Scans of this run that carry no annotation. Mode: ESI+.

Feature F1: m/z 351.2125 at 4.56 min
strong (>30%): 351.215 136.089 251.016
medium (5-30%): 205.898 237.149 349.275 295.979 307.854 201.120 287.693

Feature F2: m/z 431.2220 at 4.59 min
strong (>30%): 431.226 244.254 420.180 429.251
medium (5-30%): 425.152 226.947 294.946 371.248 389.113 237.221

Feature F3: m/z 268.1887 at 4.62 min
strong (>30%): 268.190 165.075 242.933 246.230 209.187 266.159 177.933 229.952 222.128 250.175

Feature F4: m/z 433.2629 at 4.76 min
strong (>30%): 365.281 366.278
medium (5-30%): 240.236 226.087 123.085 164.919 375.212 415.225 219.098 430.763

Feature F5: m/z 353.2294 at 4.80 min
strong (>30%): 353.231 335.221
medium (5-30%): 153.837 295.212 167.107 253.190 300.264 293.243 133.098 134.995

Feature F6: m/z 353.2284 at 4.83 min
strong (>30%): 353.228
medium (5-30%): 158.965 137.028 239.096 267.163 268.251 165.067 339.205 89.976 235.167

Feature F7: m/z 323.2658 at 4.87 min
strong (>30%): 262.214 323.268
medium (5-30%): 167.173 247.246 109.051 223.194 249.910 196.805 263.109 193.147

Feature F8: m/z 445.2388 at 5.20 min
strong (>30%): 445.240
medium (5-30%): 171.138 241.134 126.096
weak (<5%): 159.080 434.257 399.925 427.279 442.240 382.296

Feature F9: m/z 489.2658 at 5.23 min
strong (>30%): 489.262
medium (5-30%): 171.137 377.200 417.211 152.058 351.089 248.935 486.758 435.229 480.790

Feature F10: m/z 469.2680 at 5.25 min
strong (>30%): 469.272
medium (5-30%): 467.256 467.755
weak (<5%): 431.222 263.228 309.193 466.917 196.227 395.206 156.070

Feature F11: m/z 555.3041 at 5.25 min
strong (>30%): 555.305 171.135
medium (5-30%): 523.281 408.247 263.154 318.210 526.942 491.285 451.745 519.276

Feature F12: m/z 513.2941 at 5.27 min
strong (>30%): 513.292 511.275 510.298 511.775
medium (5-30%): 401.718 510.617 510.689 384.232 445.250 350.146

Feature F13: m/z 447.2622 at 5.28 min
strong (>30%): 445.240 445.737
medium (5-30%): 445.292 273.169 340.327 135.078 444.372 337.917 171.139 217.101

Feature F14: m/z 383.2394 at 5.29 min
strong (>30%): 383.237
medium (5-30%): 381.260 127.085 129.067 366.195 317.139 264.285 381.355 212.165 195.097

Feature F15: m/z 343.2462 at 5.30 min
strong (>30%): 191.177 227.203 240.231 240.260 148.117 228.208 241.221 136.119 108.111 306.278

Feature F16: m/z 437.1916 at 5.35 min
strong (>30%): 437.192
medium (5-30%): 435.287
weak (<5%): 403.911 414.167 309.105 278.103 349.800 196.074 149.134 357.256

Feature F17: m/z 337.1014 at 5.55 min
strong (>30%): 337.105
medium (5-30%): 335.216 150.884 237.011 319.234 142.996 317.784 335.174 335.273 246.158

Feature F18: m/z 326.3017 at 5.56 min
strong (>30%): 268.269 311.131 189.116 281.271 213.178 288.159 98.976 257.132 251.741 285.278

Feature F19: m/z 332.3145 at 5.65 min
strong (>30%): 332.315 330.295 314.301
medium (5-30%): 296.297 315.305 253.088 150.183 329.308 270.253 171.139

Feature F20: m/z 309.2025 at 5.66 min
strong (>30%): 309.199 142.939 307.186 169.070
medium (5-30%): 276.899 141.074 293.207 251.072 226.986 307.226

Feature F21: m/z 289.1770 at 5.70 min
strong (>30%): 289.177
medium (5-30%): 287.199 240.137 205.196 109.078 138.097 241.230 287.271 223.060 220.928

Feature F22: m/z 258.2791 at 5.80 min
strong (>30%): 258.278
medium (5-30%): 232.200 256.295 174.070 217.040 221.194 182.110 149.068 219.141 231.037

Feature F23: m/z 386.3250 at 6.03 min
strong (>30%): 386.325
medium (5-30%): 115.040 282.266 95.084 366.065 129.070 132.003 339.271 355.736 371.339

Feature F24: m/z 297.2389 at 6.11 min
strong (>30%): 297.236 295.217 277.216 294.214 237.225 259.056 156.104 239.157 275.251 196.107

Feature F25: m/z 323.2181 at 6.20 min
strong (>30%): 323.219 321.244 275.203 188.903 251.110 279.232
medium (5-30%): 179.106 165.897 229.186 321.207

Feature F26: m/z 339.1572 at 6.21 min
strong (>30%): 339.158
weak (<5%): 142.936 337.098 310.083 181.163 128.873 155.106 142.036 269.762 151.185

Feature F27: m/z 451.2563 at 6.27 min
strong (>30%): 451.257
medium (5-30%): 339.155 449.291 361.078 387.955 449.327 401.183 409.747 217.098 239.098

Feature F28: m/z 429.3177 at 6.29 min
strong (>30%): 429.316
medium (5-30%): 407.217 319.216 427.263 424.376 371.182 227.199 305.181 427.306 373.217

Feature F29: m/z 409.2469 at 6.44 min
strong (>30%): 409.246
medium (5-30%): 227.201 133.083 406.241
weak (<5%): 127.103 184.181 278.205 407.236 341.202 199.126

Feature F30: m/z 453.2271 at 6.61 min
strong (>30%): 453.230
medium (5-30%): 402.263 403.265 329.187 451.263 404.279
weak (<5%): 147.041 307.191 142.943 313.210

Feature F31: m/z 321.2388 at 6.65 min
strong (>30%): 321.238
medium (5-30%): 319.223 281.876 285.705 281.122 115.983 299.130 307.065
weak (<5%): 145.110 188.845

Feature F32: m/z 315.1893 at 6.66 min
strong (>30%): 315.188
medium (5-30%): 195.876 224.209 313.136 197.162 307.306 241.208 286.156 245.166 313.205

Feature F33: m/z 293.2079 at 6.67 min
strong (>30%): 293.210 149.129 248.210 178.975 238.241
medium (5-30%): 173.126 166.980 250.168 78.028 122.920

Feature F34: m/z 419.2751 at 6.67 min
strong (>30%): 419.276
medium (5-30%): 353.173 417.240 230.103 380.244 277.111 417.325 296.304 387.768 307.906

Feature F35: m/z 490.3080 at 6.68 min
strong (>30%): 490.312
medium (5-30%): 488.305 487.369 349.215 335.119 479.314 265.160 288.923 246.111 275.196

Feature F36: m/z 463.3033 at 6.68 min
strong (>30%): 463.300
medium (5-30%): 460.794 195.859 131.079 379.685 461.155 395.266 417.284 254.147 359.983

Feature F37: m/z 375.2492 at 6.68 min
strong (>30%): 375.252
medium (5-30%): 363.048 373.271 259.175 135.117 299.158 373.144 198.147 271.173 243.837

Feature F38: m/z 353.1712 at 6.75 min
strong (>30%): 353.172
medium (5-30%): 331.299 295.178 319.248 142.933 221.070 341.960 215.019 338.349 118.083

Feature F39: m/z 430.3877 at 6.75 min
strong (>30%): 428.372 430.386
medium (5-30%): 311.294 312.301 365.173
weak (<5%): 267.263 306.706 331.232 410.792 313.320

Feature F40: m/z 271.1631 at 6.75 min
strong (>30%): 271.165
medium (5-30%): 131.170 191.177 249.825 225.185 189.174 108.883 141.086 190.163 217.193

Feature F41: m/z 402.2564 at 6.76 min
strong (>30%): 402.262 281.246 400.307
medium (5-30%): 138.076 253.221 292.122 125.096 271.163 296.287 310.310

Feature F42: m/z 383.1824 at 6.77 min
strong (>30%): 383.184
medium (5-30%): 380.743
weak (<5%): 315.179 368.331 111.116 301.200 93.073 311.785 381.253 228.130

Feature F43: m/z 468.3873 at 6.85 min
strong (>30%): 451.370 465.270 465.783 257.252 452.380 468.390 466.385 153.105 359.025 342.733

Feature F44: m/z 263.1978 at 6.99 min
strong (>30%): 263.199
medium (5-30%): 252.863 258.839 178.138 222.178 261.143

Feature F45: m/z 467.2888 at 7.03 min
strong (>30%): 467.289
medium (5-30%): 465.274 465.776 427.223 310.307 400.212 465.328 256.188 223.206 130.997

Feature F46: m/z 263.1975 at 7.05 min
strong (>30%): 263.198 243.238 95.088 261.115 149.134 261.182
medium (5-30%): 259.118 219.210 241.123 240.116

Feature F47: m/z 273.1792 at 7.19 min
strong (>30%): 273.179 230.219
medium (5-30%): 229.215 232.222 271.170 223.266 139.140 117.086 159.138 211.216

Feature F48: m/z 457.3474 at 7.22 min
strong (>30%): 457.350
medium (5-30%): 211.201 423.275 455.312 265.212 323.195 431.731 399.202 233.011 172.136

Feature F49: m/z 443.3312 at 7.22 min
strong (>30%): 443.336
medium (5-30%): 441.217 189.180 323.004 213.147 227.178 78.894 131.097 420.854 377.266

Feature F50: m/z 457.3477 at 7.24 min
strong (>30%): 457.345
medium (5-30%): 190.936 269.246 454.110 413.990 315.179 438.194 181.029 389.314 455.210

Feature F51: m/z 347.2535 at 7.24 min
strong (>30%): 347.254
medium (5-30%): 324.759 295.949 289.215 263.264
weak (<5%): 225.209

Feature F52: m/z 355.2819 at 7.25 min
strong (>30%): 355.278
medium (5-30%): 353.270 295.281 331.307 218.256 327.069 332.304 311.293 350.322 303.176

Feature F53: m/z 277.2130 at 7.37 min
strong (>30%): 277.214
medium (5-30%): 204.191 210.049 245.837 75.087 238.122 275.194 235.815

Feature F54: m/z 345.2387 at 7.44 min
strong (>30%): 345.237
medium (5-30%): 287.202 305.258 328.298 197.048 240.246 273.173 276.161 283.265 299.193

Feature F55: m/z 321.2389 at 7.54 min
strong (>30%): 321.238
medium (5-30%): 181.155 125.133 157.126 271.235 115.074 151.109 195.136 245.219 281.254

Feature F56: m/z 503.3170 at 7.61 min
strong (>30%): 503.315 501.375 501.798 501.302
medium (5-30%): 500.295 500.781 425.208 97.954 492.883 391.685

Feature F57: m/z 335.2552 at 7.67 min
strong (>30%): 335.256
medium (5-30%): 333.240 315.253 333.284 222.190 276.211 279.169 317.228 333.200 293.911

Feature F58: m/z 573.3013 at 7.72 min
strong (>30%): 573.305 313.208 571.337 554.472 571.675
medium (5-30%): 570.611 570.354 538.324 453.353 479.281

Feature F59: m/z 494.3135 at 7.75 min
strong (>30%): 492.795 492.298 494.312 359.217 199.098 226.944 491.780 476.414
medium (5-30%): 491.378 343.168

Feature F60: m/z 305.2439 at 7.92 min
strong (>30%): 305.242 247.132
medium (5-30%): 236.144 139.145 247.221 149.098 302.939 303.265 289.234 167.104

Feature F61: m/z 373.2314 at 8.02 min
strong (>30%): 373.231
medium (5-30%): 151.097 247.146 279.778 371.168 117.097 249.775 352.314 371.301 170.107

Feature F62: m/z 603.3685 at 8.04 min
strong (>30%): 603.368
medium (5-30%): 592.362 600.337 578.306 600.635 335.225 545.334 482.306 537.332 601.415

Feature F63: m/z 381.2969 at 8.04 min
strong (>30%): 381.294 315.228
medium (5-30%): 378.806 361.181 376.671 363.322 295.196 337.927 247.230 256.293

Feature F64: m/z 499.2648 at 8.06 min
strong (>30%): 499.266
medium (5-30%): 497.363 466.315 381.270 439.321 226.948 382.267 395.302 419.308 362.922

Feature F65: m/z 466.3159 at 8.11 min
strong (>30%): 466.317
medium (5-30%): 353.240 399.247 135.067 219.074 430.272 233.205 354.805 281.205 354.239

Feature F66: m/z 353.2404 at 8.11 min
strong (>30%): 353.244
medium (5-30%): 351.284 315.221 196.232 114.064 317.245 177.930 346.380 91.046 311.128

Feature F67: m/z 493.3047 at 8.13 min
strong (>30%): 490.865 160.111 312.368 323.332 381.377 239.201 253.312 307.238 395.325 311.362

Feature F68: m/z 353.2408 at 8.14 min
strong (>30%): 331.368 295.345 129.098 336.320 294.987 351.355 224.986 313.359 331.407 332.371

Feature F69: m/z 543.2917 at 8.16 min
strong (>30%): 143.005 507.520 540.104 529.793 236.258 439.530 275.146 540.567 541.102 471.856

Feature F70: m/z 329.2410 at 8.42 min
strong (>30%): 329.244
medium (5-30%): 286.281 95.086 151.082 287.285 285.280 210.187 105.072 242.214 268.267

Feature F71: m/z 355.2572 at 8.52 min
strong (>30%): 355.259
medium (5-30%): 331.306 353.289 139.091 297.206 189.985 205.102 346.932 294.287 169.114

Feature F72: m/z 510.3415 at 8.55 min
strong (>30%): 510.342
medium (5-30%): 231.185 279.166 185.133 232.127 342.335 338.253 508.345 115.113 377.300

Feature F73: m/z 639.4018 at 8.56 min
strong (>30%): 639.398 636.520 637.507 619.704 432.916
medium (5-30%): 574.860 447.942 603.410 637.392 601.679

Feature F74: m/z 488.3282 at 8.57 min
strong (>30%): 488.331
medium (5-30%): 486.248 420.286 239.096 355.252 458.812 423.327 485.335 442.219 481.257

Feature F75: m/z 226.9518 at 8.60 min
strong (>30%): 158.966
medium (5-30%): 225.101 189.113 209.106 182.903

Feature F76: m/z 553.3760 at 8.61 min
strong (>30%): 553.378
medium (5-30%): 551.338 524.774 551.836 441.336 550.845 282.976 538.487 263.238 347.269

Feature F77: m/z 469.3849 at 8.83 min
strong (>30%): 469.387
weak (<5%): 467.297 336.043 452.441 217.126 265.923 298.175 125.070 459.082 236.237

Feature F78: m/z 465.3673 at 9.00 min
strong (>30%): 465.369
medium (5-30%): 355.139 226.944 378.860 463.346 331.986
weak (<5%): 158.960 453.350 460.177 447.365

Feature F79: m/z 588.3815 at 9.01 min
strong (>30%): 588.386 586.878 174.102 564.268 585.348 519.274 555.381 169.044 585.445
medium (5-30%): 456.836

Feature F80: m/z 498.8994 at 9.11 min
strong (>30%): 226.952 158.966
medium (5-30%): 362.924 430.919 222.849 496.820 371.271 291.144 211.071 388.849

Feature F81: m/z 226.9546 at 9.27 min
strong (>30%): 158.957 90.973 211.133 213.131 161.014

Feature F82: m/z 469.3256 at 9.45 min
strong (>30%): 469.327
medium (5-30%): 466.358 467.278 130.044 421.854 282.120 265.960 90.968 467.364 467.227

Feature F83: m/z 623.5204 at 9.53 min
strong (>30%): 623.522
medium (5-30%): 158.967 356.870 563.341 226.944 312.287 534.963 556.911 420.898 362.936

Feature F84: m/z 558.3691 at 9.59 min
strong (>30%): 558.375 352.902 515.379 555.336 144.942 556.555
medium (5-30%): 90.972 284.918 556.518 556.349

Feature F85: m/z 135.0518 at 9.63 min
strong (>30%): 120.077 121.087 104.059 100.882 119.056

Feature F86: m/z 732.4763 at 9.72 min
strong (>30%): 698.483 698.981 226.952 699.486 498.901
medium (5-30%): 729.622 494.808 698.902 700.497 667.755

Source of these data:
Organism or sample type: Homo sapiens
Acquired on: maXis
Preparation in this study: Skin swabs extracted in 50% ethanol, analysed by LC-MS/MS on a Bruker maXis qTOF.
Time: day 7
Material: facial skin swab
Study: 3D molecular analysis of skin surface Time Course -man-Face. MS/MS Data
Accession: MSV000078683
